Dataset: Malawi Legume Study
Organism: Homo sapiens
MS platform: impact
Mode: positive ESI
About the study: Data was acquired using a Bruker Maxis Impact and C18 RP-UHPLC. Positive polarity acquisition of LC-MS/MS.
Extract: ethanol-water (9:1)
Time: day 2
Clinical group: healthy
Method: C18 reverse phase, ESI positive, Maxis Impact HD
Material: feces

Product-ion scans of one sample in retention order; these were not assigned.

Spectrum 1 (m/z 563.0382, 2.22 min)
very strong: [293.0136]
medium: [116.0276, 190.0307, 240.0556, 271.0319, 294.0146, 295.0027, 300.7867, 304.9896, 354.0504, 364.0188, 498.1853, 553.2126, 561.2528]

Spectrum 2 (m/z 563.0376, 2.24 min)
very strong: [293.0132]
medium: [156.0047, 173.0158, 254.0551, 258.0305, 262.8956, 271.0253, 294.0141, 294.6767, 295.0156, 301.2110, 311.0186, 410.9839, 501.5819]

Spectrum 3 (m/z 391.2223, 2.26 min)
very strong: [303.1237]
strong: [165.0521]
medium: [89.1063, 132.9690, 133.0649, 140.1075, 153.0516, 194.0825, 239.0607, 277.0964, 285.1108, 286.1054, 304.1304, 360.0114]

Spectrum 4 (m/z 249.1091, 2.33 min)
very strong: [155.1184, 225.0944, 249.1065]
strong: [226.0649, 229.2047]
medium: [112.1134, 119.0447, 131.0470, 146.0578, 195.0271, 226.0976, 227.1484, 240.1210, 240.1401]

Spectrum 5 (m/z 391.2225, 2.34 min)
very strong: [89.1060, 165.0547, 303.1231]
strong: [133.0645, 285.1092, 304.1250]
medium: [90.1149, 216.0849, 219.0153, 225.1308, 286.1174, 303.1914, 305.1289, 391.2205]

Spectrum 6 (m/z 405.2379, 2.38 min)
very strong: [303.1218]
strong: [165.0552, 285.1113]
medium: [103.1212, 133.0639, 137.0634, 153.0525, 183.0804, 189.1239, 285.0738, 286.1083, 303.0610, 392.9510, 403.2440]

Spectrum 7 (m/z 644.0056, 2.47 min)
very strong: [644.0120]
medium: [185.9461, 246.9366, 539.9982, 577.2927, 602.0207, 603.0145, 622.0444, 640.9962, 641.5079]
weak: [125.0718, 362.7792, 435.9764, 439.0925]

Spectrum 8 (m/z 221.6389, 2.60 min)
very strong: [107.0485]
medium: [100.0709, 155.9822, 186.1207, 206.1180, 207.1153]
weak: [108.0523, 132.0495, 132.9829, 169.0412, 171.1460, 188.0356, 198.9311, 216.9756]

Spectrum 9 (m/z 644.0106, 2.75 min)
very strong: [644.0086]
medium: [250.0407, 295.0358, 438.9474, 505.0610, 582.0266, 583.0214, 595.3646, 602.0292, 603.0323, 641.0076, 641.5123]
weak: [163.0704, 437.2387]

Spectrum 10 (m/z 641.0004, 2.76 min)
very strong: [640.9964]
strong: [86.0966, 149.0538, 237.0451, 260.1162, 265.1137, 276.0871, 286.9549, 421.1195, 426.9687, 434.9668, 463.1336, 505.0291, 585.9705]

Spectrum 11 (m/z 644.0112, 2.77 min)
very strong: [644.0115]
medium: [183.9521, 245.0286, 362.9602, 380.9627, 385.0663, 435.0520, 436.1135, 508.1845, 602.0163, 640.9656, 641.0017, 641.5020, 642.0031]

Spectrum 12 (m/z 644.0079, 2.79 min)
very strong: [644.0076]
strong: [640.9975]
medium: [343.0380, 456.6679, 456.8568, 457.9494, 518.4243, 524.3997, 541.2577, 556.7949, 582.0144, 602.0117, 614.6831, 641.5185]
